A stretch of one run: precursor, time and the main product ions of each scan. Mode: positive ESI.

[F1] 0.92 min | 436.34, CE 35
	390.37 (131)
	391.16 (999)

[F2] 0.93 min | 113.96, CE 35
	70.12 (59)
	72.05 (57)
	72.97 (260)
	82.01 (45)
	86.27 (127)
	93.47 (999)
	95.99 (73)
	97.05 (47)
	102.27 (240)

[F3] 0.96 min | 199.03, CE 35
	74.08 (301)
	100.14 (96)
	157.98 (999)
	181.16 (78)

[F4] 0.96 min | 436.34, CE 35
	390.29 (152)
	390.94 (999)

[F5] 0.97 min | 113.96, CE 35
	72.04 (51)
	72.98 (253)
	86.08 (47)
	87.03 (47)
	93.49 (999)
	96.03 (53)
	97.11 (68)
	102.31 (202)

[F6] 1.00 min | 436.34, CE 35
	390.33 (145)
	391.03 (999)

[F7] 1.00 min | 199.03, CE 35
	74.08 (324)
	100.07 (97)
	157.97 (999)
	181.07 (88)

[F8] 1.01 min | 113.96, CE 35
	69.97 (41)
	73.03 (242)
	83.06 (44)
	86.06 (65)
	93.37 (999)
	96.05 (87)
	97.32 (65)
	101.83 (67)
	102.55 (125)

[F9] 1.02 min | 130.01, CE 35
	57.10 (102)
	74.14 (479)
	84.00 (999)
	86.05 (622)
	88.88 (214)
	102.01 (187)
	109.27 (79)
	110.10 (56)
	118.79 (44)

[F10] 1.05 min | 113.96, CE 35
	72.18 (52)
	73.05 (294)
	86.06 (114)
	93.45 (999)
	96.12 (93)
	102.38 (447)

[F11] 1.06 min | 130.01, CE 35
	57.02 (79)
	74.17 (408)
	79.00 (58)
	84.00 (999)
	86.07 (565)
	88.94 (200)
	102.09 (136)
	108.95 (51)
	109.88 (64)
	112.10 (40)
	119.01 (44)

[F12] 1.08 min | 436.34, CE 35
	390.94 (999)

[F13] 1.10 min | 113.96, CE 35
	69.28 (50)
	72.05 (55)
	72.97 (351)
	84.99 (57)
	86.11 (85)
	93.42 (999)
	101.77 (148)
	102.50 (307)

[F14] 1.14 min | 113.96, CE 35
	72.05 (106)
	73.01 (166)
	86.01 (75)
	93.29 (999)
	96.08 (96)
	97.16 (56)
	102.29 (219)
	104.74 (48)

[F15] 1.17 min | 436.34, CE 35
	390.94 (999)

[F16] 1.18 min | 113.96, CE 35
	57.01 (45)
	67.97 (62)
	72.75 (374)
	86.09 (106)
	92.98 (348)
	93.59 (999)
	95.90 (97)
	96.85 (136)
	98.18 (89)
	102.26 (499)

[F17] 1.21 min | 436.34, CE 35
	390.95 (999)

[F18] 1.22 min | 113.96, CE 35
	69.97 (69)
	71.37 (105)
	72.95 (448)
	84.06 (58)
	84.88 (78)
	86.08 (98)
	92.80 (336)
	93.56 (999)
	96.13 (124)
	97.18 (81)
	102.32 (449)
	105.08 (46)

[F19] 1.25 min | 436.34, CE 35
	390.91 (999)

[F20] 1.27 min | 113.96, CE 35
	69.99 (59)
	72.17 (107)
	72.96 (471)
	86.13 (91)
	86.89 (68)
	92.85 (428)
	93.61 (999)
	96.16 (220)
	99.11 (57)
	102.33 (441)
	104.99 (115)
	108.01 (53)
	113.99 (74)

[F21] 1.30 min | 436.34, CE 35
	390.90 (999)

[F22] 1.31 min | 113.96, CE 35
	69.83 (72)
	72.06 (61)
	73.01 (556)
	86.00 (125)
	93.47 (999)
	96.14 (137)
	97.05 (53)
	99.23 (102)
	101.85 (132)
	102.51 (315)

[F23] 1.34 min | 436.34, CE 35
	390.34 (122)
	391.04 (999)

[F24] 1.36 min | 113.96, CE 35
	72.37 (102)
	73.08 (464)
	83.93 (75)
	86.22 (107)
	92.97 (341)
	93.62 (999)
	95.59 (91)
	96.20 (173)
	99.11 (57)
	102.33 (312)
	104.61 (88)

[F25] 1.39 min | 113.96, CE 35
	68.07 (70)
	70.07 (45)
	72.06 (50)
	72.98 (279)
	86.06 (127)
	86.96 (46)
	93.41 (999)
	96.12 (158)
	96.96 (64)
	102.23 (359)

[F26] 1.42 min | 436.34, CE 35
	390.93 (999)

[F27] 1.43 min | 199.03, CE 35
	74.06 (413)
	100.13 (151)
	157.96 (999)
	181.09 (136)

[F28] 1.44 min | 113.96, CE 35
	72.17 (57)
	73.04 (305)
	83.99 (42)
	86.12 (156)
	93.01 (191)
	93.63 (999)
	96.36 (96)
	97.13 (69)
	102.28 (323)
	104.91 (86)

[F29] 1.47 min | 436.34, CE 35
	390.42 (108)
	391.07 (999)

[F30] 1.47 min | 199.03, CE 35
	74.05 (441)
	100.14 (147)
	157.97 (999)
	181.10 (166)

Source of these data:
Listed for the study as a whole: Physcomitrium patens, blank sample
Instrument: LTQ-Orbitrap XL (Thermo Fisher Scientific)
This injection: treatment: 14C treatment; tissue: gametophore; strain: Gransden
Dataset: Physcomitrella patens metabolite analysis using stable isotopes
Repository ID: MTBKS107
